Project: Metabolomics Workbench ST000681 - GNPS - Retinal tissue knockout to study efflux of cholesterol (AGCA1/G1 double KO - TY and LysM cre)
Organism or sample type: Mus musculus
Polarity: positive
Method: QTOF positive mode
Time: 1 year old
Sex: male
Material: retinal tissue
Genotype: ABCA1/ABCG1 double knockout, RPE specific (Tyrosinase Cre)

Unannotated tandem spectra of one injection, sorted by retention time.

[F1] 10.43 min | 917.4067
(610.8851,45);(611.8794,288);(612.8840,999);(613.8898,781);(614.8956,151);(914.4214,34)

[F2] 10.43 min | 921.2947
(611.8823,38);(612.8868,290);(613.8936,196);(614.8959,88);(615.8984,108);(616.9017,97);(632.8535,8);(633.8549,7);(917.3475,42);(918.3569,17);(921.3018,999)

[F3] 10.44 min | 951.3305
(605.5531,38);(606.5507,65);(614.8967,29);(615.8969,58);(616.9043,50);(921.2988,999);(936.2657,315);(951.3267,43)

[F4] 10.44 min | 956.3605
(59.0628,90);(605.5482,96);(606.5560,121);(615.8911,37);(616.9081,40);(650.5195,22);(652.5312,20);(921.2997,890);(934.7899,31);(936.2625,282);(950.8109,29);(951.3324,60);(951.8228,626);(956.3625,999)

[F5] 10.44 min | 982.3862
(605.5526,36);(606.5469,60);(921.2912,602);(924.3097,23);(936.2651,173);(951.3165,39);(951.8181,461);(956.3601,999);(956.7727,757);(982.3791,54)

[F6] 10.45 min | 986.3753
(88.1134,80);(605.5428,24);(606.5495,51);(637.5422,24);(921.2946,559);(923.2920,31);(924.3155,79);(936.2681,98);(951.3097,21);(951.8217,377);(956.3580,999);(956.7774,605);(982.2669,281);(982.3832,64);(982.8070,149);(982.8751,35)

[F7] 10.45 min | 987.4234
(88.1130,152);(606.5635,37);(616.8879,22);(905.7557,35);(921.3010,441);(922.3275,30);(923.3251,20);(924.3113,61);(929.7637,139);(934.8057,23);(936.2664,155);(950.8344,17);(951.3527,18);(951.8214,272);(956.3527,843);(956.7758,545);(982.2669,232);(982.3634,30);(982.3991,75);(982.8075,169);(982.8741,23);(987.4211,999)

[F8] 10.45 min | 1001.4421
(655.5744,39);(656.5746,85);(905.7579,46);(921.3033,428);(924.2933,52);(929.7607,369);(936.2563,119);(951.8285,245);(956.3649,780);(956.7741,445);(982.2751,184);(982.3275,33);(982.3932,58);(982.8044,126);(982.8567,45);(986.3576,78);(986.4178,610);(986.7609,70);(987.4141,999);(987.5115,42);(987.7213,582);(1001.4341,267)

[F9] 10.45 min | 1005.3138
(656.5670,124);(920.2996,147);(921.3111,280);(923.3124,526);(929.7606,297);(936.2548,103);(951.8248,259);(956.3608,657);(956.7833,478);(982.2632,212);(982.8022,111);(986.3475,107);(986.4214,605);(986.7603,78);(987.4189,999);(987.6760,75);(987.7297,403);(1001.2854,195);(1001.4386,383);(1001.8359,955);(1001.9446,74);(1005.3198,684)

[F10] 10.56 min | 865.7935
(549.4896,112);(551.5043,560);(577.5217,999);(579.5364,112);(605.5536,21);(829.7248,24);(850.7916,744);(865.7946,263)

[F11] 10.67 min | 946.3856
(609.8676,27);(610.8704,34);(611.8781,27);(641.9234,70);(642.9288,80);(643.9382,55);(644.9394,27);(907.7744,75);(933.7899,999);(946.3851,570)

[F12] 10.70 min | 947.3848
(579.5356,133);(605.5473,32);(627.5342,127);(629.5530,33);(655.5668,97);(864.8079,21);(911.8096,115);(928.8367,999);(947.3926,111)
